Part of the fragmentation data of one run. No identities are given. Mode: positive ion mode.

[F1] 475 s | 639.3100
strong (>30%): 583.2496 582.2465 527.1871
medium (5-30%): 639.3124 526.1843 395.0925 394.0902 393.0868
weak (<5%): 581.2442 525.1814 471.1264 470.1236 338.0274 337.0238

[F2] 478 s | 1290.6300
strong (>30%): 1271.8754 1254.5626 1246.9840 1230.9922 1229.9562 1229.2188 1189.2378 887.9775 844.7454 811.5067 804.4920 654.5038 653.5012
medium (5-30%): 884.8541

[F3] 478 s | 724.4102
strong (>30%): 707.4959 706.5550 705.7690 594.4063
medium (5-30%): 716.1494 689.4052 687.9984 680.3898 666.3901 665.4258 664.4742 637.5914 635.6191 517.4490

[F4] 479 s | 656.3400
strong (>30%): 597.3154 184.0735
medium (5-30%): 639.3069 490.6982 473.3248 469.0954 423.2973 269.2457 252.9816 243.7784 207.2307 186.0789 185.0774 123.0872

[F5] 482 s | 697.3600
strong (>30%): 680.5287 679.5051 637.3808 567.3705 311.2691
medium (5-30%): 678.6723 659.4120 653.5633 638.5468 636.4284 609.3910 559.5355 509.2889 411.1582

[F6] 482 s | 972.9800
strong (>30%): 954.6801 912.5369 911.4893 659.4738 537.5425 487.5332
medium (5-30%): 956.2617 913.5875 884.6492 666.5239 597.1702 554.7688 493.3466 486.4547

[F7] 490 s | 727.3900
strong (>30%): 670.3359 669.3312 613.2691
medium (5-30%): 727.3849 614.2723 557.2057 369.1825
weak (<5%): 671.3391 184.0732

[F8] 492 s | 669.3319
strong (>30%): 669.3325 613.2704 557.2079 369.1832 313.1206
medium (5-30%): 283.1100 245.0943 181.0264
weak (<5%): 501.1449 383.1990 353.1883 339.1729 227.0474 189.0315

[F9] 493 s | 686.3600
strong (>30%): 401.2091 386.2094 184.0735 133.0860
medium (5-30%): 606.8303 369.1826 357.0716 255.2332 245.0950 230.0930 226.0638 146.1225 124.9784 101.0591

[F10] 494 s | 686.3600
strong (>30%): 669.4717
medium (5-30%): 668.6943
weak (<5%): 667.8264 651.4162 627.4527 401.2114 386.3415

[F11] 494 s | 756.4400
strong (>30%): 669.3315 613.2689
medium (5-30%): 756.4378 670.3388 557.2091 369.1826 184.0733 177.1122 133.0860
weak (<5%): 124.0814 123.0415 122.0811 117.0912 104.1073

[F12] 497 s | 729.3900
strong (>30%): 671.3890 670.4047
medium (5-30%): 711.5372 669.5474 641.3961 631.4723 599.3016
weak (<5%): 710.5214 693.5309 668.6776 655.5150 615.4007 485.2170 311.1998

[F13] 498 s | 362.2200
strong (>30%): 345.1648 344.3032 303.2230
medium (5-30%): 343.2855 327.1809 302.1883 299.3323 285.1736 157.1375 137.1337 123.1285 113.0662 101.0518 99.1149

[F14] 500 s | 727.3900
strong (>30%): 727.3907 669.3321 613.2699
medium (5-30%): 629.4037 369.1818 237.1089 123.0418
weak (<5%): 495.2053 441.0277 414.4950 261.3134 224.7747 181.0838 98.1030

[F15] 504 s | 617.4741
strong (>30%): 617.4821
medium (5-30%): 339.2495 337.2539
weak (<5%): 600.3884 599.4500 598.4837 557.2449 487.3427 338.2273 336.2370 335.2098

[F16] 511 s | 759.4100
strong (>30%): 701.3585 401.2088
medium (5-30%): 661.4390 371.1985 245.0940 241.0625 184.0735
weak (<5%): 759.4021 645.2953 402.2127 301.1561 299.0618 281.0512 164.9207

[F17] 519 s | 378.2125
strong (>30%): 361.3239 360.2850 97.0587
medium (5-30%): 359.3607 343.2958 319.3409 318.2610 195.2373 157.1581 141.1819 115.1117 113.0728 111.1030 101.0464

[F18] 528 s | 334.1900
strong (>30%): 317.0504 316.2906 113.0182
medium (5-30%): 299.2763 274.1633 215.2099 171.0890 169.1762 149.0325 115.1025 111.0456 101.0138 99.0928 97.0739

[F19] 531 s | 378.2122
strong (>30%): 361.1969 360.2949 343.2298 157.1364 123.0851 115.1427 99.0661
medium (5-30%): 359.3791 318.3044 248.1440 155.1441 141.1670 111.1331 101.1187

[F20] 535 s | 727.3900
strong (>30%): 709.5056 708.6367 669.4332 668.5478 667.2475 629.2968 597.1919 483.2563
medium (5-30%): 695.3161 639.2017 595.3168 467.3229 453.3156 383.2540

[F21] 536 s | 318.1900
strong (>30%): 301.1380 157.0186
medium (5-30%): 300.2838 283.1332 243.0630 169.0872 155.0177 127.0156 115.0884 113.1255 109.0453 101.0332 99.0407 97.1126

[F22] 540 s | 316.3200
strong (>30%): 299.1325
medium (5-30%): 298.2492 281.2191 280.3217 239.1841 106.0848
weak (<5%): 271.2388 257.1118 253.2467 252.2694 242.2059 179.0563 169.1514 123.1263

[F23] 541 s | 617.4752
strong (>30%): 339.2450 337.2328
medium (5-30%): 599.4723
weak (<5%): 600.4203 598.5720 557.3582 338.3708 335.1982

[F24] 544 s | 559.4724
strong (>30%): 541.5386 523.5123
medium (5-30%): 540.6341 522.4588 505.6059 475.4372 461.4056 447.3711 425.4025 417.4234 403.4187 389.4078 319.3287 291.2449

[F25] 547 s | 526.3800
strong (>30%): 508.4252 507.4580
medium (5-30%): 185.0825 184.1015
weak (<5%): 186.0574

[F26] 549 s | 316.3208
strong (>30%): 299.0757 298.1987 106.0823
medium (5-30%): 281.1179 270.0824 239.2302
weak (<5%): 280.2954 252.8633 242.1456 241.1691 214.2746 211.2231 188.1724 123.1183

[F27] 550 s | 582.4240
strong (>30%): 565.4713 524.4125
medium (5-30%): 564.5334 283.3209
weak (<5%): 563.6774 562.9042 555.5773 547.4034 526.2934 525.0844

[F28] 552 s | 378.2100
strong (>30%): 361.1785 360.2514 157.1090 115.0219 113.1432 99.0501 97.0433
medium (5-30%): 359.3023 343.2815 318.1862 248.1270 194.9464 111.0878 101.0762

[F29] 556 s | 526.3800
strong (>30%): 508.4169 507.4926 184.0451
medium (5-30%): 509.4069 186.0788 185.0809
weak (<5%): 506.4537

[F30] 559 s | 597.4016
strong (>30%): 219.1852
medium (5-30%): 580.4037 579.5793 578.6595
weak (<5%): 565.5298 561.5638 524.3425 497.4952 318.2505 203.1942

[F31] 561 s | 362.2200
strong (>30%): 345.1727
medium (5-30%): 343.2809 327.2534 302.2122 285.2469 243.1354 181.1495 157.1205 139.0397 115.0762 113.1362 101.0505 99.0458 97.0521

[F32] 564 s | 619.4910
strong (>30%): 339.2706
medium (5-30%): 337.2988
weak (<5%): 601.4602 340.2156

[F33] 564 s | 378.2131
strong (>30%): 361.1593 360.2642 359.3090 343.2876 157.1083 115.1314 99.0708
medium (5-30%): 318.2190 248.2051 141.0833 123.1535 113.0505 111.0685 97.1275

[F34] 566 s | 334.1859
strong (>30%): 317.2112 316.1225
medium (5-30%): 299.2789 274.1724 215.2300 171.1793 169.1118 157.1738 149.1392 141.1180 123.1470 115.0668 113.0485 99.0628

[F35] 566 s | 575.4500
strong (>30%): 557.5657
medium (5-30%): 556.7496 539.5397 521.5073 403.4231 389.3975 387.4173
weak (<5%): 558.2238 461.4315 459.4580 295.2218

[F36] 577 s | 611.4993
strong (>30%): 283.2634 152.0788 151.0755
medium (5-30%): 483.3792 473.3456 418.3741 356.0743 311.2936 307.1510 237.1104 195.0985 193.0847 181.0830 123.0416

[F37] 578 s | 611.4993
strong (>30%): 594.3979 593.4337 558.4183 418.3824 417.4150
medium (5-30%): 579.3898 553.3210 551.2100 523.2804 481.2610 473.4557 367.3105 355.0111 283.3317

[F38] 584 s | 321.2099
strong (>30%): 303.2430
medium (5-30%): 304.2381 293.3133 285.2057 279.1403 277.2194 275.2856 263.2297 261.0895 233.1388 207.1727 191.1596 123.0998
weak (<5%): 193.1456

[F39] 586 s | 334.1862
strong (>30%): 317.1978 316.2394 101.0504
medium (5-30%): 299.1476 257.1024 215.1224 171.1100 169.1498 167.0765 157.1118 123.1022 115.0941 109.0427 97.0846

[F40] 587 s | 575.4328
strong (>30%): 557.4526
medium (5-30%): 539.4522 521.4321 403.4027 387.3568
weak (<5%): 558.1436 461.3850 389.3429 297.1847 295.2172

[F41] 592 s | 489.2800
strong (>30%): 480.8894 472.3158 471.4371
medium (5-30%): 457.3578 454.2512 453.3938 445.4739 444.8669 443.4787 431.2874 429.3272 401.3117 359.2851 317.2425

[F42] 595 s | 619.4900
strong (>30%): 339.2532
weak (<5%): 601.5285 339.8573 337.3180

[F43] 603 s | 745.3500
strong (>30%): 184.0735
medium (5-30%): 687.2958 631.2346 575.1725 185.0785 133.0860 123.0423
weak (<5%): 634.4999 418.0790 311.1403 251.1296 240.2310 239.0897 179.1163

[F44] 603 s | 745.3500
strong (>30%): 728.6069 727.6229 687.3638
medium (5-30%): 726.8085 701.5208 686.6104 685.5780 683.3370 615.3909 184.0329
weak (<5%): 710.5446 709.5846 684.7315 265.2000

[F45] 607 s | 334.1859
strong (>30%): 317.1704 316.3391 97.0883
medium (5-30%): 299.1205 171.1915 169.1707 167.1261 157.0938 149.1357 113.1449 111.1467 109.0944 101.1163 99.1045

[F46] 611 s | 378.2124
strong (>30%): 361.2442 360.3091 359.4011 318.3262 157.1791 115.1149 99.0960
medium (5-30%): 343.1158 248.1689 159.1126 141.1542 123.0570 113.0879 101.1296

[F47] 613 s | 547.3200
strong (>30%): 530.3527 529.4514 528.5695
medium (5-30%): 515.4401 512.3490 511.4860 510.5712 497.5237 489.3800 487.4548 459.4881 417.3109 321.2265
weak (<5%): 265.2529

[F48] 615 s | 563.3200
strong (>30%): 545.5142 544.5239 526.5816
medium (5-30%): 546.3357 527.5051 505.2823 503.3349 464.4610 450.4742 433.4865 432.4504 420.4238 418.4477 406.4361

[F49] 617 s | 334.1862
strong (>30%): 317.2231 316.1887
medium (5-30%): 299.1624 274.2249 171.1337 169.1848 167.0138 157.1366 149.1447 115.1459 113.0842 101.0384 99.0641 97.1309

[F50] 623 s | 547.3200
strong (>30%): 530.4411 529.4727 528.5750
medium (5-30%): 515.5264 511.5778 510.6607 503.4374 497.5891 489.2974 487.3986 485.4695 459.3831 433.4555 417.2881

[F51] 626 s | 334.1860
strong (>30%): 317.1743 316.2517 171.1407 169.0882
medium (5-30%): 299.1867 215.1090 167.1848 149.1483 123.1532 115.1139 113.0949 101.1186 99.1328 97.1090

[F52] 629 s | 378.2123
strong (>30%): 361.2440 360.2798 359.3367 318.1748 248.1820 157.1334 115.0866 99.0465
medium (5-30%): 343.2317 141.0931 123.0549 113.1014 111.0943 101.1154

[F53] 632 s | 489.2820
strong (>30%): 480.8575 472.3706 471.4070 470.4654
medium (5-30%): 457.4847 453.4906 445.2253 443.4774 439.4944 431.2416 429.3484 377.1920 359.1950 317.2032

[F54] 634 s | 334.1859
strong (>30%): 317.2393
medium (5-30%): 316.2959 299.2402 215.1060 171.1375 169.1818 167.0492 157.0852 149.0551 115.1103 111.0324 101.0422 99.0889 97.0736

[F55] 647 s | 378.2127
strong (>30%): 361.2070 360.2752 115.1517 98.9942
medium (5-30%): 359.3039 343.2213 318.2353 248.0399 157.0306 141.0700 137.1367 123.1348 113.0746 97.0676

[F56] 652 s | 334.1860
strong (>30%): 317.2066 316.1786 169.1493 101.1375
medium (5-30%): 299.1831 222.2033 215.1683 157.1331 123.0687 115.1065 113.0177 109.1006 99.0860 97.0923

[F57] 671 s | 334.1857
strong (>30%): 317.1692 316.1824 97.0543
medium (5-30%): 299.1174 215.1480 171.0983 169.0840 157.0495 149.1286 123.0706 113.0837 111.0700 109.0700 99.1054

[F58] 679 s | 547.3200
strong (>30%): 529.4922 528.5054
medium (5-30%): 530.3666 515.4398 512.4037 511.5030 489.5017 487.3309 417.2572 295.2518 275.1969
weak (<5%): 503.5123 497.5700 459.2653

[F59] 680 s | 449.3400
strong (>30%): 431.3412
medium (5-30%): 432.2997 430.4388 417.4656 413.3602 405.3033 391.2234 389.2524 387.4352 361.2351 335.2764 319.2580 279.2534 239.1862

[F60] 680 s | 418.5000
strong (>30%): 401.2278 400.3867 376.4241 359.4236
medium (5-30%): 383.3360 373.2579 357.4246 341.2490 299.2271 169.1088 157.1605 97.0950
weak (<5%): 372.3568 99.1004

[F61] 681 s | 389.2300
strong (>30%): 372.2544 371.3366 279.1278
medium (5-30%): 370.3728 354.3433 343.3582 331.2172 329.2378 319.0676 317.2679 277.2943 269.2624 167.0779 149.0807

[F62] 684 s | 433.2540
strong (>30%): 416.3364 415.3561
medium (5-30%): 401.2976 398.3003 397.2737 389.2583 387.2948 375.2604 373.2548 345.2976 321.0238 313.3170 312.3502 123.0652

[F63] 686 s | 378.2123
strong (>30%): 361.2924 360.3053 157.0583 99.1155
medium (5-30%): 359.3257 343.2520 318.2270 248.1588 141.1603 115.1391 113.0714 111.1474 101.0695 97.1366

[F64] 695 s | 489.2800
strong (>30%): 335.1167 317.1063 204.9809
medium (5-30%): 471.4251 471.3793 457.3678 439.3556 377.1265 353.1279 330.2470 291.1276 265.0025 222.9917 104.9920

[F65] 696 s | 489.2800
strong (>30%): 471.4376 377.1524 317.1012
medium (5-30%): 480.8586 472.3056 470.5040 457.4072 453.4385 439.4063 431.3285 429.3204 401.1199 373.2798 335.0814

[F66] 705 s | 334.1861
strong (>30%): 317.2271 316.2118 171.0753 101.0990
medium (5-30%): 299.2680 274.1907 271.2697 215.0708 169.1090 167.0192 157.1260 149.0662 115.0577 113.1078

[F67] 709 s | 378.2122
strong (>30%): 361.2083 360.3329 359.3803 343.2253 157.0440 123.1141 113.0589 99.0479
medium (5-30%): 318.2162 248.2282 155.1713 115.1296 101.0982 97.0630

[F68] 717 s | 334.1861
strong (>30%): 317.1229 316.1963 169.1643 101.0720
medium (5-30%): 299.2391 215.2466 171.1273 167.0780 157.1466 149.0697 115.0741 113.0712 111.1304 109.0942

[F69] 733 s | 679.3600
strong (>30%): 662.5616 661.4783 619.4328 549.4020
medium (5-30%): 635.5676 623.4258 621.4646 618.6420 605.4932 591.3813 505.4196 491.2930 449.2773 435.4187

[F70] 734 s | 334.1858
strong (>30%): 317.2064 316.2599
medium (5-30%): 299.1999 274.3436 171.1934 167.1611 157.1852 149.1641 123.0914 115.0551 113.0518 109.1404 101.1373 99.0783

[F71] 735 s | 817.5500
strong (>30%): 632.3094 576.2808
medium (5-30%): 799.4710 688.4456 219.1300
weak (<5%): 800.5926 773.3834 757.5493 687.4899 630.9637

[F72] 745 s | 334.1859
strong (>30%): 317.1579 316.3121 299.1390 171.1575 101.1342
medium (5-30%): 215.2093 169.1565 157.0585 123.0847 115.1248 113.0788 111.1271 99.0657 97.1178

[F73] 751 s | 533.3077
strong (>30%): 515.4725
medium (5-30%): 524.8309 516.3887 514.6154 498.4195 497.4911 487.4608 475.4747 473.3829 433.3627 417.3971 403.3768 391.4333 377.4173

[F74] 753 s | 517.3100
strong (>30%): 500.4163 499.4066
medium (5-30%): 508.9805 498.4976 485.4885 482.3010 481.3824 475.3943 473.4070 467.5267 459.3873 457.3814 443.3271 387.3286

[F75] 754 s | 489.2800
strong (>30%): 480.7970 472.2935 471.3907 377.1107
medium (5-30%): 457.3917 454.3197 453.3639 439.3889 431.3729 429.2661 401.3940 359.1711 335.2020 317.1921

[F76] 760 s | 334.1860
strong (>30%): 317.1681 316.2563 215.2585 171.1873 169.1628 157.1436 113.1453
medium (5-30%): 299.1385 298.0856 276.2028 167.2025 149.1252 123.1567 115.0251

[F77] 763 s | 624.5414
strong (>30%): 467.3705 327.1903
medium (5-30%): 607.5418 606.6038 273.2861 221.1081 177.1017 133.0655
weak (<5%): 423.3770 343.2310 309.2473 283.2279 239.1807 229.2602

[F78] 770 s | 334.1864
strong (>30%): 317.2731 316.2092
medium (5-30%): 299.1704 215.1403 171.1197 169.0575 157.1101 141.1477 131.1624 115.1110 113.0874 111.0101 99.0410 97.0132

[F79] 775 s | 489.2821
strong (>30%): 480.8841 471.4315 377.1621
medium (5-30%): 472.3010 470.4214 457.5074 454.2975 453.4179 433.3676 431.3774 429.2286 401.2133 359.2577 317.2004

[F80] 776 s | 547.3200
strong (>30%): 530.3868 529.4952 528.5479
medium (5-30%): 512.3610 511.4539 503.3663 497.3814 489.3532 487.3527 459.2307 433.3143 417.2546 393.4341
weak (<5%): 447.3647

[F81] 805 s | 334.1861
strong (>30%): 317.2221 316.2246 171.1398
medium (5-30%): 299.3101 215.2360 169.1262 167.0815 165.1438 157.1420 149.1164 125.0857 113.1367 109.1450 101.0692

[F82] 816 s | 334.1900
strong (>30%): 317.1769 316.2986
medium (5-30%): 299.2368 274.2028 215.1237 187.1917 171.0011 169.1541 167.0906 149.0955 131.0791 115.1328 111.1346 97.1037

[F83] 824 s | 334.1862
strong (>30%): 317.1838 316.3289
medium (5-30%): 299.2833 257.3063 215.1300 171.1758 169.1691 157.0454 149.1837 115.1309 113.1357 109.1324 101.1086 99.1177

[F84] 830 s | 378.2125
strong (>30%): 361.2127 360.3629 318.1118 157.1238 141.0829 115.0538 99.0584
medium (5-30%): 343.2776 248.2500 195.1132 155.1645 123.1208 113.1218 111.1225

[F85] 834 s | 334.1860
strong (>30%): 317.2365 316.3504
medium (5-30%): 299.1779 215.2500 171.1782 169.1686 156.9714 131.1456 115.1437 113.0394 111.1527 109.1244 101.1375 97.0554

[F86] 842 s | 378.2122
strong (>30%): 361.2157 360.2617 318.1065 157.0889 115.0284 99.1243
medium (5-30%): 359.4091 343.1578 248.2342 195.2110 123.1446 111.0222 97.1335 95.1165

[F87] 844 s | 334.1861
strong (>30%): 317.2000 316.1894 171.1214 97.0598
medium (5-30%): 299.1355 214.9967 169.1776 157.0321 149.0771 123.0830 115.1265 113.0754 109.1379 99.0288

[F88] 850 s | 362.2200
strong (>30%): 345.1773
medium (5-30%): 344.3822 327.1393 302.2097 243.1115 157.0744 141.0475 132.1284 123.0777 115.1047 113.0204 101.0357 98.9718 96.9971

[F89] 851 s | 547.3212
strong (>30%): 530.4421 529.4991
medium (5-30%): 528.6031 515.5356 512.4130 511.5797 503.3778 489.3247 487.3357 459.2332 443.0570 417.3246 329.2757 305.2668

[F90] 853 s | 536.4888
strong (>30%): 519.3795 379.2693 239.1240
medium (5-30%): 518.5726 503.0810 133.1249
weak (<5%): 527.6003 501.2498 280.9670 273.2654 177.1476

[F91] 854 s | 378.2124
strong (>30%): 361.2156 360.1954 157.1489 99.1199 97.1183
medium (5-30%): 343.2561 318.2262 248.0365 195.1883 141.0975 123.1070 115.0266 113.1406 95.0758

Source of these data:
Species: Homo sapiens
Acquired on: LTQ Velos ETD
Preparation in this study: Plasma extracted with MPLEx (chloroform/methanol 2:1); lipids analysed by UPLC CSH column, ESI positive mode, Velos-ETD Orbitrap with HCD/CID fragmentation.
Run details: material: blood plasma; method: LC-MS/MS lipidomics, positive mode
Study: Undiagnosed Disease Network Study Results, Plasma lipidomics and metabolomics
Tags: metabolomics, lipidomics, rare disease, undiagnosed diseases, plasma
